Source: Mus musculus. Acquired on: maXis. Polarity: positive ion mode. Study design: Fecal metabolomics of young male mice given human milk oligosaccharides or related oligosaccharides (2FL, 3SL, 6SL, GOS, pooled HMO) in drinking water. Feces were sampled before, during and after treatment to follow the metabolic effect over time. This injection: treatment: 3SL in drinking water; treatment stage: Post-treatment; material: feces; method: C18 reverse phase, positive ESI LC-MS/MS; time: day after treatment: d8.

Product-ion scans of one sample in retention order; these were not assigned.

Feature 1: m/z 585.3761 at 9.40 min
(87.0435 7)
(117.0890 17)
(125.0899 7)
(158.0565 8)
(177.1053 11)
(255.1543 9)
(317.1760 7)
(349.1751 7)
(352.2260 8)
(359.2178 7)
(379.7308 8)
(389.2484 14)
(409.2563 7)
(411.2333 7)
(424.2628 8)
(425.7635 8)
(433.2419 8)
(447.2848 12)
(477.2868 10)
(489.8461 7)
(505.3026 10)
(531.3122 7)
(549.3940 7)
(551.6982 7)
(566.0314 7)
(575.3696 7)
(582.4043 8)
(585.3723 100)

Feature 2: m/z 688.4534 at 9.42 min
(89.0604 2)
(99.0811 2)
(115.0763 1)
(117.0905 2)
(172.1048 1)
(177.1148 2)
(359.2172 3)
(389.2182 2)
(389.2462 2)
(391.2271 2)
(407.1816 1)
(407.2176 1)
(417.2648 1)
(446.2789 2)
(459.2820 1)
(482.3017 1)
(489.3202 1)
(505.3334 1)
(512.3275 2)
(609.3763 1)
(672.4234 1)
(684.9653 1)
(685.4188 4)
(685.7658 3)
(686.1075 1)
(686.4382 2)
(686.7653 1)
(688.4532 100)

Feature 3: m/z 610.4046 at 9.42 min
(117.0910 2)
(133.0877 3)
(139.0725 2)
(157.1223 2)
(175.1329 3)
(177.1122 2)
(233.1761 2)
(389.2514 4)
(439.2759 2)
(439.7766 2)
(447.2879 3)
(448.2924 3)
(477.2978 2)
(487.3181 2)
(492.8052 2)
(497.3160 2)
(505.3354 3)
(526.3350 2)
(563.3728 2)
(582.3687 2)
(591.3574 2)
(610.4043 100)

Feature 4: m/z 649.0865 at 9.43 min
(99.0791 5)
(117.0923 5)
(302.1604 4)
(352.1991 4)
(388.2297 4)
(389.2544 6)
(395.2361 5)
(409.2554 6)
(418.7393 5)
(429.2691 6)
(438.2645 4)
(445.2819 4)
(447.2931 5)
(465.2538 4)
(468.7902 5)
(497.3065 4)
(505.3225 5)
(505.8071 5)
(595.4026 5)
(622.4158 4)
(624.7428 10)
(625.0675 9)
(625.0828 10)
(625.4096 8)
(629.7447 5)
(640.8622 4)
(647.4303 7)
(649.0866 100)

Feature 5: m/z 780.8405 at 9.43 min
(117.0931 2)
(133.0863 3)
(144.0766 5)
(175.1360 3)
(233.1755 3)
(371.2347 2)
(373.2257 3)
(382.7188 3)
(389.2517 4)
(391.2239 3)
(403.2422 5)
(440.2794 3)
(447.2941 5)
(451.2368 3)
(505.3324 7)
(506.8091 3)
(520.3245 3)
(563.3697 5)
(565.3535 4)
(621.4120 4)
(625.3805 3)
(679.4542 3)
(726.8102 4)
(732.1462 4)
(732.4815 3)
(737.5038 4)
(778.4855 3)
(780.8426 100)

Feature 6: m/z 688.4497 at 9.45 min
(115.0747 1)
(117.0879 2)
(373.2414 2)
(389.2463 1)
(393.2091 1)
(403.7487 2)
(417.2552 1)
(447.2751 1)
(469.2845 1)
(504.3263 1)
(505.3241 2)
(526.3265 1)
(549.3425 1)
(585.3815 1)
(637.4064 1)
(641.3949 1)
(643.4097 1)
(668.4170 2)
(668.7873 1)
(669.4051 1)
(672.4366 1)
(681.4339 1)
(683.4026 2)
(685.4227 1)
(685.7573 1)
(688.4496 100)

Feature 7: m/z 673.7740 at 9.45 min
(108.0841 2)
(115.0730 2)
(133.0858 2)
(197.1202 1)
(349.1828 2)
(361.2126 2)
(377.2148 1)
(389.2360 2)
(403.2444 1)
(405.2358 1)
(417.2591 2)
(419.2602 2)
(425.2502 1)
(451.2504 2)
(463.2863 1)
(621.4020 2)
(625.0707 2)
(668.4471 1)
(670.9974 2)
(671.0764 2)
(671.4226 3)
(671.7514 2)
(671.9164 3)
(672.1776 5)
(673.7739 100)

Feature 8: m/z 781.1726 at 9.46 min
(115.0734 4)
(117.0911 6)
(144.0790 5)
(157.0997 5)
(157.1215 3)
(175.1327 8)
(177.1112 5)
(186.1190 7)
(233.1729 4)
(346.1945 3)
(389.2483 8)
(390.2443 4)
(411.2489 3)
(447.2873 8)
(469.2754 3)
(505.3277 7)
(506.3391 5)
(507.3214 3)
(563.3685 10)
(564.3764 5)
(621.4113 5)
(679.4514 5)
(721.8187 4)
(725.4565 4)
(734.4550 3)
(737.4951 6)
(738.5093 4)
(781.1735 100)

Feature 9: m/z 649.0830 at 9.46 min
(89.0585 9)
(115.0716 8)
(147.1043 6)
(175.1300 5)
(313.1990 5)
(381.2166 6)
(388.2404 5)
(389.2480 7)
(393.2286 5)
(395.7477 7)
(405.2502 4)
(409.2625 5)
(410.2316 5)
(410.2591 6)
(417.2623 4)
(425.2480 5)
(429.7718 5)
(468.2696 5)
(468.2997 5)
(505.3208 6)
(542.3382 7)
(595.3799 9)
(621.4132 5)
(624.7410 6)
(625.4227 6)
(625.7488 4)
(634.7033 4)
(649.0822 100)

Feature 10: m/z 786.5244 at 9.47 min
(117.0882 1)
(175.1280 1)
(186.1193 1)
(233.1699 1)
(313.1885 1)
(331.2011 1)
(389.2430 1)
(447.2838 1)
(448.2796 1)
(505.3236 1)
(506.3280 1)
(563.3659 1)
(621.4092 1)
(679.4490 1)
(737.4761 1)
(738.4893 1)
(766.1591 1)
(766.4904 1)
(766.8193 1)
(767.1459 1)
(786.5242 100)

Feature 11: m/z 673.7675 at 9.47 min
(115.0745 2)
(117.0891 2)
(157.1202 1)
(166.0867 1)
(175.1272 1)
(360.1965 2)
(378.2053 1)
(419.2560 1)
(425.2397 1)
(439.2674 1)
(446.2729 1)
(447.2799 2)
(451.2351 2)
(461.2798 1)
(476.2838 2)
(482.2798 1)
(483.2874 2)
(507.3025 1)
(551.3296 1)
(563.3629 1)
(579.3673 1)
(593.3726 1)
(639.3884 2)
(671.0715 2)
(671.4187 1)
(671.9159 3)
(672.1691 2)
(673.7661 100)

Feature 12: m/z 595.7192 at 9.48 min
(115.0744 3)
(117.0868 2)
(233.1690 2)
(313.1897 3)
(331.2007 3)
(380.2377 5)
(388.2329 3)
(389.2420 5)
(405.2320 4)
(429.2705 3)
(446.2686 4)
(447.2825 3)
(460.7921 2)
(482.3016 2)
(505.3245 7)
(507.3074 2)
(563.3641 5)
(575.0756 2)
(579.3578 3)
(580.3887 2)
(595.7192 100)

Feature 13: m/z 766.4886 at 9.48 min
(97.0605 3)
(99.0774 2)
(108.0839 3)
(115.0745 4)
(117.0928 3)
(151.0801 2)
(157.1178 2)
(166.0906 2)
(175.1275 2)
(188.0990 3)
(210.1083 3)
(360.1970 2)
(391.2253 2)
(405.2401 2)
(455.2612 2)
(521.3179 2)
(547.8228 2)
(625.3636 3)
(683.4028 2)
(712.1107 2)
(712.7863 2)
(717.7775 2)
(720.1004 2)
(721.7861 2)
(727.4243 2)
(763.7975 2)
(764.5001 2)
(766.4884 100)

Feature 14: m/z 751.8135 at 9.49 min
(144.0757 2)
(382.2235 2)
(418.2453 1)
(446.2747 2)
(462.2724 2)
(463.2721 2)
(468.2793 1)
(469.2790 1)
(476.2715 2)
(477.2893 2)
(504.2974 1)
(520.3198 2)
(534.3253 2)
(625.3561 1)
(643.4042 1)
(667.4146 1)
(681.4184 1)
(692.1150 1)
(697.7691 2)
(702.7812 2)
(703.1135 2)
(703.4468 2)
(725.4397 1)
(748.7924 2)
(749.1288 3)
(749.4598 2)
(749.7689 2)
(751.8141 100)

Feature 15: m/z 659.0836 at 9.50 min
(99.0775 2)
(117.0878 1)
(345.1985 1)
(349.1693 2)
(352.2100 2)
(361.1635 1)
(361.2061 2)
(367.2079 2)
(373.2191 2)
(389.2370 2)
(405.2388 2)
(407.2177 1)
(410.2340 1)
(431.2668 2)
(447.2761 2)
(461.2656 2)
(505.3234 1)
(610.3779 2)
(621.3967 2)
(623.3778 1)
(639.1328 1)
(639.4024 2)
(653.3973 2)
(656.0624 2)
(656.3948 2)
(659.0823 100)

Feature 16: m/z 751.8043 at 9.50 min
(87.0396 2)
(115.0734 3)
(133.0804 3)
(144.0692 2)
(157.1197 2)
(177.1062 2)
(377.1996 3)
(381.2302 3)
(388.2271 2)
(403.2245 2)
(404.7329 2)
(411.2208 2)
(419.2408 3)
(433.2538 2)
(454.2683 2)
(469.2776 2)
(475.2825 2)
(476.2886 2)
(507.2933 2)
(527.8090 2)
(549.3267 3)
(570.3557 2)
(682.4125 2)
(697.4244 2)
(697.7596 2)
(709.4454 2)
(711.4247 2)
(751.8044 100)

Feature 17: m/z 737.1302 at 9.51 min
(115.0728 1)
(117.0864 2)
(144.0709 2)
(173.0913 2)
(177.1073 3)
(329.1840 1)
(333.1748 2)
(375.2284 1)
(388.2337 1)
(393.1965 2)
(405.2260 2)
(410.2451 2)
(433.2384 1)
(440.2484 2)
(461.2661 2)
(505.7968 2)
(541.3284 2)
(621.3802 2)
(678.1087 1)
(688.4352 3)
(688.7665 1)
(690.7552 1)
(709.4504 2)
(734.1055 1)
(734.4383 1)
(734.7811 2)
(737.1290 100)

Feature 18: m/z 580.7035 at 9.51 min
(117.0853 2)
(157.1118 2)
(206.0882 2)
(342.7551 2)
(371.2279 2)
(387.2113 2)
(389.2381 3)
(405.2328 2)
(409.2527 2)
(424.7523 2)
(433.2671 2)
(438.2620 2)
(447.2700 5)
(448.2802 2)
(453.2795 3)
(463.2677 2)
(482.2909 2)
(505.3191 3)
(535.3221 2)
(577.7267 2)
(580.7012 100)

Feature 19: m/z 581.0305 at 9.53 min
(108.0843 2)
(197.1046 2)
(331.1968 2)
(361.2090 2)
(371.2362 2)
(387.2198 2)
(389.2365 3)
(390.2408 2)
(419.2395 4)
(424.2530 2)
(429.2561 2)
(444.2775 2)
(447.2743 2)
(473.2926 2)
(482.8040 2)
(535.3285 2)
(547.3532 2)
(563.3560 2)
(579.3266 6)
(581.0302 100)

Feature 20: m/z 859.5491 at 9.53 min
(117.0850 2)
(186.1152 1)
(197.1012 1)
(230.1374 2)
(255.1414 2)
(273.1768 2)
(361.1963 2)
(419.2489 2)
(433.2545 1)
(447.2753 1)
(505.3143 1)
(506.3186 1)
(535.3269 2)
(563.3524 2)
(593.3620 1)
(679.4359 2)
(709.4402 1)
(710.4354 1)
(737.1122 1)
(767.4586 1)
(800.4847 2)
(814.8326 2)
(815.1752 3)
(815.5025 3)
(815.8275 1)
(825.5229 1)
(856.2048 1)
(859.5511 100)

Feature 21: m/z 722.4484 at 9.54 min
(115.0726 2)
(117.0855 2)
(133.0814 2)
(151.0776 1)
(177.1017 2)
(331.1941 1)
(388.2309 2)
(389.2249 1)
(392.2112 1)
(396.2184 1)
(407.2076 1)
(410.2359 2)
(439.7648 1)
(449.2520 1)
(468.2754 2)
(475.2975 2)
(483.2762 1)
(592.3502 1)
(609.3560 2)
(653.3948 2)
(673.7567 2)
(674.4184 2)
(677.7632 1)
(719.4329 1)
(719.7542 1)
(720.0893 1)
(720.4387 1)
(722.4481 100)

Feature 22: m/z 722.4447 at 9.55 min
(133.0809 1)
(151.0799 1)
(157.1147 1)
(177.1052 1)
(343.1933 1)
(349.1633 2)
(389.2332 1)
(419.2399 2)
(421.2232 1)
(424.2526 1)
(425.2423 1)
(432.2554 2)
(447.2613 2)
(454.2584 2)
(461.2754 1)
(477.2722 1)
(520.2852 1)
(533.3234 1)
(594.3588 1)
(637.3854 1)
(639.3718 1)
(674.0745 1)
(710.4479 1)
(719.4155 2)
(720.0891 2)
(720.4438 2)
(722.4451 100)

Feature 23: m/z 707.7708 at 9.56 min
(117.0830 3)
(118.0912 2)
(133.0799 2)
(197.1046 2)
(361.1984 3)
(389.2289 1)
(403.2350 2)
(417.2411 2)
(418.2105 1)
(447.2707 1)
(453.7846 2)
(454.2621 2)
(477.2847 2)
(482.2903 2)
(504.3067 2)
(609.3506 1)
(651.4091 2)
(653.3959 2)
(653.7219 2)
(659.0759 2)
(659.4100 5)
(659.7344 1)
(688.4268 2)
(704.7499 2)
(705.0811 2)
(705.4168 2)
(705.7638 2)
(707.7689 100)

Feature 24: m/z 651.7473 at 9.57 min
(87.0384 30)
(117.0863 32)
(173.0878 35)
(175.1230 30)
(371.2246 46)
(380.2254 29)
(387.2178 42)
(389.2296 100)
(396.2198 37)
(403.2240 30)
(421.2159 42)
(425.2416 67)
(431.2478 34)
(447.2694 53)
(454.2615 30)
(467.2860 36)
(537.2956 30)
(547.3265 31)
(563.3463 46)
(571.3292 39)
(595.3436 31)
(599.3581 32)
(621.3972 38)
(629.3856 91)
(629.7236 60)
(630.0664 44)
(649.0565 48)
(650.1296 39)

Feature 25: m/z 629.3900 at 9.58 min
(117.0866 3)
(157.1152 2)
(233.1606 2)
(313.1815 3)
(319.1578 2)
(331.1943 2)
(333.1698 2)
(373.2197 2)
(380.2294 2)
(389.2303 3)
(405.2224 2)
(433.2502 2)
(435.2377 2)
(447.2684 4)
(449.2453 2)
(468.2646 2)
(504.3087 2)
(535.3177 2)
(563.3460 3)
(564.3552 2)
(609.3372 2)
(621.3821 3)
(627.0302 2)
(627.7007 2)
(627.8730 10)
(629.3884 100)

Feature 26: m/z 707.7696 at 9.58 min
(115.0716 1)
(117.0859 2)
(133.0784 1)
(177.1033 2)
(367.2012 1)
(371.2272 1)
(381.2088 1)
(403.2322 1)
(403.7215 1)
(425.2372 1)
(447.2773 1)
(449.2545 1)
(490.2957 1)
(533.3293 1)
(540.3278 2)
(577.3485 2)
(653.3832 1)
(658.7330 2)
(659.0712 2)
(659.4061 2)
(681.4194 1)
(704.7503 3)
(705.4222 2)
(705.7526 2)
(707.7700 100)

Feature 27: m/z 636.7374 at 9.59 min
(117.0857 100)
(133.0777 44)
(175.1285 63)
(177.1030 49)
(313.1825 45)
(319.1586 79)
(374.2044 83)
(377.1978 64)
(380.2246 54)
(389.2332 57)
(390.2356 42)
(403.2303 57)
(403.7238 43)
(432.2529 76)
(433.2514 41)
(438.2677 39)
(447.2723 86)
(461.2656 76)
(467.2779 44)
(490.2843 42)
(505.3116 61)
(519.3071 42)
(548.3293 39)
(563.3525 41)
(609.3555 45)
(634.0480 50)
(634.3879 46)
(634.7157 69)

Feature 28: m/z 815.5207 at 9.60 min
(108.0819 1)
(115.0706 1)
(117.0854 1)
(157.1136 1)
(177.1095 1)
(186.1171 1)
(215.1352 1)
(331.1917 1)
(389.2306 1)
(447.2751 2)
(505.3155 2)
(563.3525 1)
(564.3522 1)
(600.3422 1)
(621.3923 1)
(622.4046 1)
(623.3889 1)
(679.4276 1)
(680.4263 1)
(737.4718 1)
(738.4784 1)
(768.7888 1)
(770.7919 1)
(770.8310 1)
(771.7920 1)
(795.5136 1)
(796.5159 1)
(815.5237 100)

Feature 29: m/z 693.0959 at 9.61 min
(99.0751 2)
(108.0809 2)
(117.0851 2)
(133.0798 1)
(144.0708 1)
(319.1611 2)
(347.1863 2)
(419.2447 2)
(439.2592 1)
(446.2712 1)
(447.2693 1)
(453.2675 2)
(453.7667 1)
(475.2823 2)
(490.2888 2)
(497.2950 1)
(535.3281 2)
(563.3572 1)
(623.3733 2)
(644.3959 2)
(673.4036 1)
(675.9208 2)
(681.4106 2)
(690.4117 4)
(690.4496 2)
(690.7543 2)
(690.9400 1)
(693.0953 100)

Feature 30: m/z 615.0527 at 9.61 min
(99.0792 2)
(108.0812 4)
(186.1175 2)
(233.1632 2)
(347.1883 2)
(372.2236 2)
(389.2319 2)
(410.2472 2)
(412.2601 2)
(417.7518 2)
(447.2712 5)
(467.2857 2)
(505.3101 8)
(506.3120 2)
(507.2872 2)
(536.3246 2)
(565.3308 2)
(579.3393 2)
(609.8182 2)
(612.3483 2)
(615.0493 100)

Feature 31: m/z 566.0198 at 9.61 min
(97.0611 5)
(108.0840 4)
(117.0868 8)
(158.9567 9)
(197.1076 4)
(232.1095 4)
(241.0775 5)
(343.2074 5)
(371.2321 5)
(374.2284 7)
(382.9933 4)
(388.1342 4)
(395.2158 6)
(425.7725 4)
(429.2580 5)
(447.2691 7)
(504.4189 4)
(505.3098 4)
(525.3298 5)
(566.0203 100)

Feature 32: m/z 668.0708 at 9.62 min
(99.0783 5)
(175.1278 5)
(388.2186 5)
(395.2344 7)
(395.7272 5)
(401.2257 6)
(419.2424 5)
(423.2617 5)
(446.2720 5)
(447.2732 6)
(512.3056 5)
(526.3231 6)
(555.3353 5)
(603.3680 6)
(614.7173 5)
(615.0397 5)
(644.0612 11)
(644.3915 13)
(644.7318 10)
(645.3961 7)
(649.0673 5)
(649.4048 6)
(664.4042 11)
(664.6438 8)
(664.8979 8)
(665.1450 8)
(665.4056 5)
(668.0722 100)

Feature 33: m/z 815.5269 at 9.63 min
(117.0862 2)
(144.0706 1)
(186.1136 1)
(313.1837 1)
(331.1947 1)
(371.2299 1)
(389.2333 1)
(390.2403 1)
(447.2755 2)
(448.2811 1)
(505.3124 2)
(506.3158 1)
(563.3552 2)
(564.3570 1)
(621.3925 2)
(622.3914 1)
(679.4354 2)
(680.4351 1)
(707.4424 1)
(719.4691 1)
(737.4727 1)
(756.1332 1)
(756.8013 1)
(770.8110 1)
(771.1464 1)
(771.4831 1)
(795.5144 1)
(815.5269 100)

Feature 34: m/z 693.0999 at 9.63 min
(117.0877 2)
(133.0813 2)
(177.1036 1)
(197.1136 1)
(359.2018 1)
(366.7126 1)
(375.2215 1)
(388.2171 1)
(393.1910 1)
(432.2520 1)
(433.2558 1)
(446.2448 1)
(465.2467 1)
(490.2846 1)
(497.3054 1)
(505.3035 1)
(549.3287 1)
(639.0551 1)
(646.3821 1)
(675.6543 1)
(679.4105 1)
(690.0620 1)
(693.0985 100)

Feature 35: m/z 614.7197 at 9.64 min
(108.0805 1)
(117.0858 2)
(175.1243 2)
(313.1892 1)
(331.1938 2)
(333.1824 2)
(380.2341 2)
(389.2325 4)
(390.2364 1)
(417.2589 2)
(446.2642 2)
(447.2730 3)
(448.2722 2)
(463.2678 1)
(475.2866 2)
(487.3076 2)
(503.2938 2)
(505.3118 2)
(506.3250 1)
(563.3480 3)
(612.8636 2)
(613.1177 2)
(614.7192 100)

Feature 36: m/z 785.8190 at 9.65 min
(133.0812 3)
(144.0706 5)
(166.0881 2)
(233.1698 2)
(245.1421 2)
(345.1923 2)
(389.2268 2)
(416.2175 2)
(418.7300 2)
(462.2586 2)
(479.2557 2)
(491.2874 2)
(535.3203 2)
(563.3453 2)
(627.3757 2)
(639.3544 2)
(665.4203 2)
(692.7664 2)
(726.4511 2)
(731.7812 2)
(736.7775 2)
(737.4633 2)
(739.4464 2)
(741.7896 2)
(742.4601 2)
(743.4379 2)
(783.4687 2)
(785.8186 100)

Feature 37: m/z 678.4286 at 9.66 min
(99.0769 1)
(115.0715 2)
(157.1162 1)
(306.1551 1)
(347.1882 1)
(359.2044 1)
(374.2130 1)
(388.2262 2)
(389.2418 1)
(405.2281 1)
(417.2420 2)
(425.2383 1)
(433.2495 1)
(468.2830 2)
(477.2905 1)
(548.3173 1)
(563.3499 1)
(593.3600 1)
(595.3344 1)
(675.4019 2)
(675.6645 2)
(675.7520 2)
(676.1562 1)
(676.4075 1)
(678.4286 100)

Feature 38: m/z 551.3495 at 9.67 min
(107.0480 3)
(117.0865 4)
(144.0753 3)
(184.8784 3)
(217.1012 4)
(233.1686 3)
(255.1488 4)
(264.1289 3)
(311.1739 3)
(329.1782 3)
(332.2051 3)
(342.7027 3)
(380.2342 3)
(389.2357 3)
(397.0793 3)
(403.7502 3)
(447.2730 5)
(458.8883 3)
(467.7930 3)
(470.4152 3)
(505.3195 4)
(529.8966 3)
(535.2665 3)
(546.5777 3)
(548.3359 4)
(551.3493 100)

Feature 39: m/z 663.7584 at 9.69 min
(108.0826 1)
(117.0879 3)
(133.0805 2)
(186.1207 2)
(330.6862 1)
(374.2383 1)
(388.2357 2)
(389.2339 2)
(391.2176 1)
(417.2470 2)
(431.2562 1)
(435.2408 2)
(447.2748 2)
(468.2712 1)
(475.2833 2)
(493.2826 1)
(505.3163 2)
(535.3417 1)
(663.7569 100)

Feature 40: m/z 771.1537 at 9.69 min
(99.0768 2)
(117.0873 3)
(133.0813 4)
(157.1155 2)
(166.0879 2)
(255.1465 2)
(324.1753 2)
(363.1953 2)
(375.2229 2)
(391.2118 2)
(447.2246 2)
(492.3119 2)
(505.3224 3)
(521.3152 2)
(535.3081 2)
(563.3454 2)
(593.3537 3)
(622.3683 2)
(693.1056 2)
(711.7903 2)
(717.1068 3)
(723.4835 2)
(727.1288 5)
(727.4521 2)
(727.7912 2)
(753.5020 2)
(767.4696 2)
(771.1541 100)

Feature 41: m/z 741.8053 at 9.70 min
(99.0776 2)
(117.0897 1)
(177.1079 1)
(349.1711 2)
(360.1999 1)
(366.2249 1)
(391.2181 1)
(403.7321 1)
(417.2271 1)
(425.2422 1)
(447.2609 1)
(461.2672 2)
(483.2948 1)
(505.3077 1)
(509.2845 1)
(687.7523 1)
(688.4333 1)
(692.7642 3)
(693.1008 1)
(693.4431 2)
(693.7817 2)
(694.4597 1)
(701.1930 1)
(711.4286 1)
(738.7727 2)
(739.1212 2)
(739.4465 2)
(741.8042 100)

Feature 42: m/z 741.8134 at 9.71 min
(87.0437 1)
(115.0724 2)
(117.0914 2)
(133.0816 2)
(144.0727 2)
(151.0808 1)
(157.1176 1)
(329.1821 1)
(338.1909 1)
(388.2314 2)
(395.2423 2)
(403.2337 1)
(411.2446 1)
(417.2615 1)
(439.2719 1)
(476.7833 2)
(490.3002 1)
(551.3290 1)
(563.3522 2)
(663.7604 1)
(687.4443 2)
(687.7632 1)
(692.7786 1)
(693.1058 3)
(693.4468 3)
(701.4736 1)
(738.7809 1)
(741.8130 100)

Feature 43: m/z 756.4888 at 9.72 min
(89.0590 1)
(99.0798 1)
(115.0721 2)
(117.0886 1)
(133.0828 1)
(173.0961 1)
(389.2385 3)
(393.1969 1)
(461.2823 1)
(490.8023 1)
(498.3048 1)
(534.3456 1)
(537.3199 1)
(577.3582 1)
(621.4072 1)
(663.4290 1)
(678.4412 1)
(695.4476 1)
(702.4449 1)
(702.7731 1)
(708.1198 2)
(709.4491 1)
(712.1240 2)
(712.2042 2)
(712.4477 2)
(722.0113 1)
(753.2644 1)
(756.4872 100)

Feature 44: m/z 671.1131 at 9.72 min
(117.0889 91)
(133.0851 58)
(144.0732 46)
(175.1276 63)
(177.1096 85)
(186.1208 54)
(233.1694 44)
(305.1536 51)
(313.1918 64)
(363.1952 81)
(367.2137 49)
(380.2395 44)
(389.2444 67)
(396.2375 45)
(409.7547 68)
(421.2355 45)
(425.2503 82)
(447.2838 82)
(454.2742 62)
(483.2931 100)
(512.3156 64)
(519.3218 42)
(563.3686 52)
(648.7557 68)
(649.0865 53)
(649.4265 60)
(668.4262 55)
(668.7585 44)

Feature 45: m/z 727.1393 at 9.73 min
(108.0851 1)
(117.0888 1)
(133.0812 2)
(368.2180 1)
(374.2227 1)
(381.2307 1)
(391.2192 1)
(410.2555 1)
(447.2828 2)
(449.2623 2)
(463.2816 1)
(493.2877 2)
(505.3289 2)
(623.3915 1)
(673.0966 1)
(673.4420 2)
(678.1107 2)
(678.4363 3)
(678.7737 3)
(680.0783 1)
(680.4429 1)
(690.4405 1)
(707.4503 2)
(724.1156 3)
(724.4465 2)
(725.1228 2)
(727.1383 100)

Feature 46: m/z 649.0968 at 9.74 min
(99.0808 2)
(108.0846 1)
(117.0894 3)
(157.1205 1)
(177.1108 1)
(313.1951 2)
(331.2042 1)
(361.2129 1)
(375.2342 1)
(376.2349 1)
(381.2268 1)
(389.2445 3)
(391.2201 1)
(405.2494 1)
(417.2491 1)
(419.2577 1)
(447.2854 2)
(468.2976 2)
(477.2977 2)
(505.3274 2)
(509.3297 1)
(563.3697 2)
(579.3700 1)
(621.4182 1)
(623.3970 1)
(631.3954 1)
(631.6461 1)
(649.0961 100)

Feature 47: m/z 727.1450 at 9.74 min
(89.0602 1)
(144.0749 1)
(175.1347 1)
(361.2134 1)
(377.2085 1)
(391.2217 1)
(395.2470 1)
(410.2521 1)
(424.2659 1)
(461.2839 1)
(477.3033 1)
(493.2956 1)
(507.3132 1)
(526.3441 1)
(551.3270 1)
(651.4267 1)
(672.7671 1)
(673.1061 2)
(673.4301 2)
(678.1135 1)
(678.4368 1)
(695.4482 1)
(707.4640 1)
(709.4605 1)
(725.0713 1)
(725.1179 1)
(725.4593 1)
(727.1436 100)

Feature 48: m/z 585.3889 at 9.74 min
(117.0908 2)
(155.0642 2)
(184.8878 2)
(273.1995 2)
(284.2626 2)
(303.1759 2)
(371.2383 2)
(389.2437 2)
(402.7538 1)
(431.2688 4)
(433.2711 1)
(447.2881 2)
(505.3336 2)
(558.0161 2)
(562.5989 2)
(563.3756 2)
(580.1532 2)
(583.3906 2)
(583.8738 2)
(585.3885 100)

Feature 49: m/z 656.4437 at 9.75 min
(117.0905 78)
(133.0856 54)
(151.0857 69)
(175.1310 52)
(186.1211 59)
(313.1955 54)
(374.2245 77)
(377.2114 74)
(389.2461 87)
(403.2467 65)
(429.2757 61)
(432.2652 65)
(432.7609 67)
(435.2490 66)
(438.2854 49)
(447.2865 98)
(461.2868 81)
(461.7871 66)
(491.3094 65)
(505.3280 84)
(510.3217 54)
(563.3746 53)
(609.3802 81)
(621.4177 69)
(634.0824 59)
(653.4206 100)
(653.6669 64)
(654.0812 69)

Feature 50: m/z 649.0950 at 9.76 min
(108.0840 3)
(117.0881 2)
(175.1322 1)
(233.1679 1)
(342.2117 1)
(352.2078 1)
(380.2398 2)
(389.2465 2)
(390.2513 1)
(409.2589 1)
(433.2691 1)
(438.2837 2)
(439.2712 2)
(447.2895 2)
(491.3126 1)
(497.3249 1)
(505.3251 1)
(563.3718 1)
(621.4124 1)
(623.3891 2)
(631.6573 1)
(649.0952 100)

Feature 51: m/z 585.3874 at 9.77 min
(117.0903 2)
(175.1340 2)
(184.8876 2)
(331.2004 2)
(373.2304 2)
(380.2473 2)
(389.2501 2)
(447.2857 2)
(448.2871 2)
(505.3296 3)
(546.5126 2)
(547.3633 3)
(558.0074 2)
(563.3771 2)
(579.7533 2)
(583.3849 2)
(585.3861 100)
